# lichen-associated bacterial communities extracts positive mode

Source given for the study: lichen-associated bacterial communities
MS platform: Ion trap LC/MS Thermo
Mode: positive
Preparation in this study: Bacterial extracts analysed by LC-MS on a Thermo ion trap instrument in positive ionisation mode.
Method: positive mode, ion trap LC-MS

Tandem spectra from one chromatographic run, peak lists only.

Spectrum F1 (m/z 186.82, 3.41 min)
181.57|814 180.66|145 176.61|47 174.31|25 172.56|181 169.03|119
168.30|50 163.77|999 159.60|31 158.83|102 156.44|31 153.88|68
153.01|37 146.61|320 145.71|25 142.00|42 135.74|146 128.83|458
114.78|275 106.66|33 98.95|43 88.67|67

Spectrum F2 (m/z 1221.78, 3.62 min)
1107.85|17 1090.00|999 1078.10|22 1069.90|30 990.17|318 978.73|49
978.02|195 975.90|16 965.16|17 890.09|91 878.08|214 865.98|19
857.93|24 854.09|17 778.13|92 766.91|28 765.52|20 746.00|52
666.11|59 645.82|22 632.04|17 512.05|33

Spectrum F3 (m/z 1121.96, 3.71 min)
990.00|999 908.09|28 897.97|12 893.96|19 890.07|151 879.08|35
878.06|161 858.00|19 789.98|44 778.08|135 777.39|27 766.94|11
766.16|30 757.95|22 746.00|24 678.26|14 666.82|19 665.99|36
655.05|24 646.26|72 554.08|15 410.08|17

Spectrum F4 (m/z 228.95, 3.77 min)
228.89|19 218.29|17 210.88|999 210.09|137 192.94|160 186.92|15
172.88|14 165.05|18 154.80|18 148.63|52 146.80|937 145.65|16
140.85|187 140.07|37 128.81|745 128.00|41 110.82|95 103.06|14
100.88|76 88.92|17 82.85|44 81.23|16

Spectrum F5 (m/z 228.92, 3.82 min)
228.90|47 226.28|11 223.10|28 210.93|999 209.94|82 193.03|148
168.90|25 158.98|19 146.80|783 145.28|48 140.86|139 139.26|15
128.73|451 110.85|30 103.23|16 100.98|31 92.07|19 82.76|13

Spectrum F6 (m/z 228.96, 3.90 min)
229.08|17 210.92|999 209.94|131 205.68|12 199.54|12 192.90|146
185.05|15 174.27|13 156.26|16 146.82|638 146.20|39 140.79|106
139.31|22 134.91|12 128.85|432 128.16|58 110.84|66 100.95|54
89.03|17 83.01|34 70.84|24 69.79|12

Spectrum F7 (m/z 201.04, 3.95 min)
190.21|20 186.36|27 182.91|332 173.32|10 164.69|20 152.52|18
146.85|185 146.19|56 128.79|999 127.60|22 110.81|159 100.88|25
82.53|17

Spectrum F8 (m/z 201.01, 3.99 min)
182.92|343 165.20|14 157.28|14 152.91|17 152.17|29 146.76|322
136.79|21 128.85|999 128.22|196 110.85|242 101.00|35

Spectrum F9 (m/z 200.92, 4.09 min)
199.18|12 182.89|340 174.79|14 170.73|12 164.81|37 159.13|16
152.93|22 146.73|182 145.07|16 137.02|20 128.80|999 127.53|19
118.65|11 110.88|110 100.87|41 99.06|13

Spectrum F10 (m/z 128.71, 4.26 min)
128.95|75 118.84|92 111.67|50 110.90|999 107.18|16 100.77|228
98.90|21 88.94|33 86.59|38 84.45|20 44.86|165

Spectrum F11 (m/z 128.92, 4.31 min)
128.80|149 114.84|21 111.75|18 110.92|999 100.93|69 98.81|34
89.03|18 85.96|41 45.68|19 44.94|106

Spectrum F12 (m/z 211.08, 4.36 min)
205.47|55 194.18|207 193.00|799 183.06|999 182.03|109 180.94|47
175.07|75 166.98|111 164.75|44 155.05|218 153.01|43 141.00|180
138.09|140 128.75|51 126.82|262 114.30|47 108.58|36 105.03|73
100.85|76 85.90|488 70.87|76 69.98|712

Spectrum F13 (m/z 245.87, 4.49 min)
245.74|69 228.96|999 228.06|134 227.12|83 222.62|41 220.56|68
219.62|66 217.71|47 216.98|98 211.33|22 203.84|30 201.04|21
199.99|86 192.90|21 190.71|32 185.26|41 161.97|24 148.06|40
145.42|41 134.59|36 128.84|20 120.27|30

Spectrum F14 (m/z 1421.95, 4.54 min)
1290.78|350 1289.87|829 1190.80|171 1190.04|999 1177.93|160 1170.10|55
1126.03|62 1091.14|126 1090.13|440 1078.79|116 1078.03|255 1058.18|61
1056.37|44 988.22|85 978.74|47 977.94|343 965.97|92 878.07|58
865.88|51 846.66|99 766.12|55 654.23|66

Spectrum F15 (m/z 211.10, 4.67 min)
209.20|178 195.01|59 194.07|379 192.98|995 192.31|68 183.02|999
182.35|122 181.29|83 174.94|79 167.02|100 166.12|64 157.11|65
154.93|75 154.07|59 147.01|187 140.98|192 138.04|70 128.88|64
126.90|334 85.97|316 85.34|58 69.95|393

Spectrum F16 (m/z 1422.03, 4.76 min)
1337.16|109 1291.10|219 1289.92|999 1190.95|212 1190.00|891 1189.25|66
1178.09|102 1169.19|115 1091.06|75 1089.88|313 1078.97|96 1078.21|316
1077.46|54 1057.85|67 978.70|66 977.83|232 966.14|47 945.64|60
877.84|45 865.98|89 654.57|50 440.13|47

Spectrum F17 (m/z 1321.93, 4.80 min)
1190.95|145 1190.02|999 1090.90|366 1089.84|657 1079.07|123 1078.05|232
991.08|62 989.99|236 978.87|43 978.03|231 966.40|76 958.29|53
937.69|34 877.87|233 866.17|59 858.13|41 777.95|47 766.16|100
763.82|34 745.99|50 703.65|74 554.15|36

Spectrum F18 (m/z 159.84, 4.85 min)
159.76|187 146.48|539 145.00|97 143.09|181 141.98|999 140.67|64
135.27|127 131.04|264 128.81|540 124.81|104 116.68|90 113.75|82
107.71|61 103.05|114 96.95|177 89.95|102 88.81|194 82.13|57
78.83|156 73.11|89 70.95|96 55.79|40

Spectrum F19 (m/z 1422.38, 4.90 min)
1290.95|617 1289.93|954 1191.01|210 1189.97|999 1179.13|140 1177.82|318
1170.00|162 1167.71|50 1090.04|644 1078.98|160 1077.95|793 1066.99|49
1058.40|76 979.08|184 977.90|370 885.79|76 877.89|209 866.01|272
853.86|56 766.03|108 746.75|96 652.65|55

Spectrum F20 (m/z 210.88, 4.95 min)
208.58|32 194.05|239 192.92|789 191.87|105 187.68|53 183.03|999
182.32|79 175.04|170 169.22|34 166.78|128 164.74|28 156.86|85
154.85|59 140.94|47 138.11|121 130.90|28 126.91|210 110.27|30
97.92|22 86.01|306 70.87|58 69.90|366

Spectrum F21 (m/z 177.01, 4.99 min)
176.86|513 171.58|18 166.70|12 165.93|44 158.88|999 149.13|118
147.83|20 134.98|48 132.09|13 130.81|11 124.69|40 121.12|16
120.47|21 119.77|24 116.07|37 103.89|45 93.10|16 84.65|10

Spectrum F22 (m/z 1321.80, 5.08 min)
1190.97|86 1190.04|999 1091.01|38 1090.05|592 1089.41|25 1079.10|56
1078.34|107 1077.60|99 1069.86|42 1058.20|28 989.93|375 979.14|79
978.02|241 965.95|46 877.93|92 866.06|95 858.02|67 846.10|38
766.01|68 746.15|25 655.08|24 553.92|26

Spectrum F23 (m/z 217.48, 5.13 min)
200.89|240 199.91|153 198.95|297 193.86|182 193.18|91 190.03|212
188.95|999 187.79|62 178.97|67 175.57|126 173.03|91 170.69|228
160.69|144 148.90|95 146.90|95 146.26|55 142.89|53 140.69|65
128.88|60 117.87|147 116.96|79 91.13|86

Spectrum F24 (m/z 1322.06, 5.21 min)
1208.95|70 1191.01|189 1190.03|999 1171.38|38 1169.65|35 1091.03|174
1089.96|462 1079.05|186 1078.09|378 1070.17|69 1069.46|45 991.17|96
990.00|391 979.07|37 978.08|370 965.61|42 942.14|36 879.35|39
878.17|120 866.07|71 766.03|103 655.16|58

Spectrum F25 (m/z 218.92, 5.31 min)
219.13|41 212.76|12 210.90|12 208.56|12 203.02|999 201.81|57
200.94|389 200.28|89 192.71|37 190.32|23 172.93|21 163.19|15
162.32|25 161.39|19 155.04|226 149.26|36 146.85|18 135.17|30
132.31|59 128.73|19 121.10|21 95.00|14

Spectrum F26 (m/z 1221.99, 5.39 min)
1221.67|54 1107.82|15 1091.01|29 1089.98|999 1089.13|40 991.04|22
990.15|444 978.94|24 978.10|284 976.99|21 969.95|21 958.04|39
890.03|88 878.83|18 878.00|150 866.13|12 778.01|71 766.05|41
758.15|12 665.96|67 654.50|24 442.10|13

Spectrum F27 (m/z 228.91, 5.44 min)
228.94|16 210.94|999 210.31|148 209.11|31 206.61|15 204.69|13
192.95|237 184.79|17 157.87|29 154.84|14 146.75|828 145.81|26
140.95|170 140.34|17 128.84|802 127.90|41 110.86|145 103.07|13
101.01|35 82.83|69 70.94|30 69.08|20

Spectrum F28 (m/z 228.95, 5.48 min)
228.70|29 210.83|999 209.90|60 201.04|11 199.67|17 195.64|11
192.93|137 189.55|13 172.32|11 165.14|15 148.72|19 146.84|618
146.20|82 141.55|12 140.80|245 128.81|596 127.91|47 126.93|27
110.87|83 100.89|69 88.70|22 82.79|44

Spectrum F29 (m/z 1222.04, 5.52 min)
1222.16|30 1182.12|23 1091.13|45 1089.99|999 1070.09|34 991.12|39
990.04|446 979.08|85 977.93|288 890.16|97 879.02|57 877.93|125
870.12|25 867.10|27 866.21|40 777.97|88 766.03|31 746.01|34
666.04|30 655.10|46 646.14|35 441.90|22

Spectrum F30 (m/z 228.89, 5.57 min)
228.76|20 210.85|999 209.68|53 208.69|10 201.29|19 200.32|17
192.90|216 186.37|11 171.66|17 158.75|24 146.74|779 145.98|48
144.97|11 140.88|94 128.82|640 128.06|39 127.21|31 116.91|11
111.03|52 100.65|48 82.85|38 70.88|54

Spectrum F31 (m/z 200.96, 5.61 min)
195.30|24 182.96|418 182.30|19 177.74|28 172.15|31 166.76|10
164.96|35 146.79|217 145.94|18 145.15|15 135.11|11 128.75|999
127.75|10 126.84|11 110.90|167 110.26|33 100.93|19 82.71|10

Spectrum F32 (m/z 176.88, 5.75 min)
176.82|894 166.86|13 165.39|23 158.92|999 150.87|13 148.99|53
134.80|104 121.09|34 120.09|19 103.90|32 101.81|16 96.95|21

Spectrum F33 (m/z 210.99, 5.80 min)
194.01|243 192.96|735 182.96|999 181.12|28 174.89|75 167.11|194
166.20|64 164.98|50 154.97|220 149.02|52 146.76|50 140.93|44
140.03|24 138.18|87 128.78|70 127.00|125 126.28|68 114.04|28
110.78|42 96.99|26 85.95|335 69.96|317

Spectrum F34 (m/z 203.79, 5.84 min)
204.18|999 188.94|409 186.07|460 185.05|998 179.77|210 174.69|324
160.21|136 146.91|529 146.12|233 144.87|141 134.53|139 133.09|352
130.84|123 129.58|126 128.88|214 125.01|139 123.05|213 119.12|220
112.88|357 111.07|108 107.90|189 88.70|129

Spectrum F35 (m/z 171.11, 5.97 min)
170.97|27 153.96|742 153.08|577 152.13|33 149.67|21 136.80|22
136.12|52 124.87|23 115.00|40 114.03|410 113.03|161 112.27|24
95.95|254 95.08|18 94.22|22 92.00|37 89.03|58 73.07|17
71.92|80 57.99|999 57.28|92 54.94|22

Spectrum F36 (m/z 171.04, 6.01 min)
155.81|42 154.08|327 153.15|370 151.96|22 142.65|21 135.94|63
119.00|22 113.94|269 112.98|257 112.08|19 97.21|18 96.04|311
88.95|21 72.51|19 57.95|999 57.27|19

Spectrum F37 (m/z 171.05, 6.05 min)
153.96|425 153.05|338 151.68|36 135.88|77 134.62|17 126.10|22
121.37|37 118.96|46 113.94|169 112.91|245 108.82|17 95.95|252
94.25|17 93.00|22 81.91|24 71.89|57 69.78|28 58.03|999

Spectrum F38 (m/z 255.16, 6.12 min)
254.82|778 253.62|358 248.62|501 244.56|223 242.43|182 240.90|316
237.11|999 236.09|377 233.57|154 231.79|159 228.06|166 221.98|150
212.98|118 210.23|193 209.29|180 196.73|204 188.77|287 171.04|377
162.44|195 158.81|177 144.71|217 124.66|215

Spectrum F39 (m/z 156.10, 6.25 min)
138.90|64 138.04|57 136.59|19 126.86|320 121.02|13 114.26|20
110.29|37 99.29|36 98.08|178 93.64|38 85.64|14 83.98|144
81.37|53 68.91|18 57.99|999 57.39|35

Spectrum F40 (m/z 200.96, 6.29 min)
200.83|13 195.76|16 182.88|383 177.62|26 172.87|28 164.60|16
158.86|20 152.87|55 146.68|230 136.92|13 128.75|999 127.76|38
126.65|11 125.93|15 119.10|37 110.74|149 101.07|46

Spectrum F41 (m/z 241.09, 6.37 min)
234.38|38 227.24|76 226.61|49 222.58|194 218.56|42 216.42|54
215.61|26 214.70|31 212.88|68 209.03|142 199.94|28 194.52|474
193.68|262 192.17|167 190.42|53 187.88|86 185.18|40 178.89|30
178.19|44 176.86|999 133.04|36 81.17|33

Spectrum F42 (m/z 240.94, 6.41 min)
231.97|69 228.26|60 226.82|287 225.00|39 223.03|124 217.79|81
214.27|76 212.94|74 204.62|34 194.66|379 193.87|536 192.95|184
191.03|38 189.62|41 188.14|24 186.44|47 184.89|20 181.31|87
179.11|30 176.91|999 176.16|156 172.99|37

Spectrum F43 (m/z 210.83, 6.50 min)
210.45|124 204.40|59 201.07|41 193.91|105 192.99|897 182.94|999
179.98|42 175.35|62 174.72|80 169.99|43 169.03|65 167.09|130
164.96|126 154.84|160 147.02|140 137.95|155 128.79|87 126.93|192
110.74|142 86.03|452 70.95|45 69.90|403

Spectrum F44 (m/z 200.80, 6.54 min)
200.73|22 195.41|12 182.94|378 176.55|51 173.31|11 165.11|15
158.84|16 146.72|190 144.83|18 136.95|15 128.83|999 128.16|102
120.76|11 110.90|187 110.23|13 108.06|15 100.86|35

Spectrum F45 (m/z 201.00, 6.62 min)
188.74|17 186.57|15 182.94|294 182.13|36 173.03|16 164.96|38
159.96|16 153.02|21 146.87|156 146.07|38 144.94|11 141.90|12
128.77|999 126.32|22 123.88|17 116.05|11 110.83|154 100.76|17

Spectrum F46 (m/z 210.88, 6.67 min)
210.70|123 194.11|281 192.83|436 183.03|999 182.15|37 174.59|43
167.19|52 166.11|54 165.07|53 155.06|90 154.22|51 152.96|73
146.80|94 139.19|31 138.03|149 131.10|33 126.99|144 121.67|28
120.68|29 110.74|63 85.99|444 69.96|527

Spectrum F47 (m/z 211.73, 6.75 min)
211.72|200 194.97|362 194.01|181 192.91|848 184.06|239 183.03|999
175.03|101 169.29|90 166.50|151 164.96|124 155.00|243 146.94|136
139.12|54 137.92|107 128.27|135 126.85|268 111.02|64 97.95|72
87.04|54 85.92|808 71.02|58 70.00|418

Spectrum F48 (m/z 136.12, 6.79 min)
130.97|73 125.77|58 117.55|177 108.16|169 107.12|999 105.45|401
104.64|142 96.94|328 79.19|313 42.18|107

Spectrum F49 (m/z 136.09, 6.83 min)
135.80|203 125.75|232 118.12|277 114.75|140 107.86|324 106.78|999
104.96|270 96.72|914 79.14|444 67.03|334 58.01|320

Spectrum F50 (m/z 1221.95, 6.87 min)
1201.90|35 1173.62|33 1090.84|66 1090.03|999 990.92|119 990.06|734
979.23|64 978.03|373 970.02|69 889.92|226 878.06|169 876.05|32
865.98|63 784.10|29 778.11|98 767.16|30 766.23|57 733.72|32
666.20|52 654.96|46 645.76|56 566.00|39

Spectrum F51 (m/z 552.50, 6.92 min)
552.28|357 534.99|278 533.02|792 527.25|211 524.07|413 521.45|195
516.68|433 508.94|713 506.40|190 502.19|231 499.13|999 482.02|352
451.13|237 436.24|208 416.32|257 400.22|481 380.34|348 359.97|195
355.90|211 335.67|259 308.30|635 238.98|620

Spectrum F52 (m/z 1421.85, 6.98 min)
1291.18|54 1290.12|999 1289.51|61 1191.04|86 1190.04|618 1179.03|38
1177.91|189 1136.48|41 1091.07|85 1090.03|360 1078.99|105 1078.00|320
1066.83|34 978.88|47 977.95|338 967.04|72 966.12|56 878.10|41
865.97|132 766.03|37 646.02|46 419.62|40

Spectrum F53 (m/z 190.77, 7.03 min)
176.50|61 172.90|157 168.90|201 167.58|83 166.79|999 165.82|69
163.14|74 160.86|560 158.88|602 148.85|285 136.78|86 131.02|85
130.19|291 122.83|89 121.53|137 117.93|222 111.03|54 108.71|46
96.92|184 80.91|224 70.95|808 70.15|144

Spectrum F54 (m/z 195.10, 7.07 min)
195.16|80 184.80|39 177.00|18 171.72|40 170.95|84 168.69|11
166.96|18 164.85|11 162.06|21 152.76|845 151.07|69 148.93|16
148.13|19 139.20|40 138.08|999 137.34|41 135.99|27 134.92|528
124.99|341 110.16|29 69.61|25 57.90|81

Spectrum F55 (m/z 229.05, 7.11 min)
228.74|44 210.91|999 210.08|117 204.57|16 193.03|128 192.32|32
182.88|105 164.92|11 146.79|435 145.90|33 140.90|115 128.77|457
110.88|50 100.98|37 82.91|75 71.07|17

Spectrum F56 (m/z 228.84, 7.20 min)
229.05|26 214.74|32 211.69|76 210.96|999 210.29|150 204.27|35
192.78|68 183.21|63 172.24|20 167.92|17 165.91|29 158.03|50
154.95|30 154.22|26 153.25|35 146.79|726 146.13|134 140.87|168
128.84|607 110.82|53 100.84|18 82.43|32

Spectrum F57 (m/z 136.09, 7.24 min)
107.13|999 99.16|297 96.95|159 57.85|305

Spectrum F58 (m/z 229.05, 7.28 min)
229.12|100 216.42|42 210.81|999 209.60|10 201.30|54 200.42|27
193.14|114 192.22|16 174.63|12 164.89|12 163.95|95 156.85|17
146.74|657 146.07|35 140.92|203 128.70|688 123.49|12 118.91|23
110.83|98 100.98|98 82.84|84 70.84|87

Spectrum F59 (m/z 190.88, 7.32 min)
180.39|223 174.17|222 172.91|575 167.72|269 166.81|853 164.99|117
160.83|671 158.95|999 158.29|122 156.11|178 148.96|944 136.85|145
132.84|125 131.05|505 130.13|143 120.55|71 117.93|711 114.62|234
111.04|253 96.75|544 90.18|133 70.90|960

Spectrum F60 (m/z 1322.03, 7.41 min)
1302.81|38 1191.08|220 1189.94|999 1170.11|48 1090.97|49 1089.90|410
1078.91|48 1077.90|389 1069.95|86 990.17|296 989.52|48 979.01|90
978.06|336 969.96|41 966.18|52 958.04|33 879.13|97 878.03|156
865.82|43 778.03|49 754.12|93 443.10|45
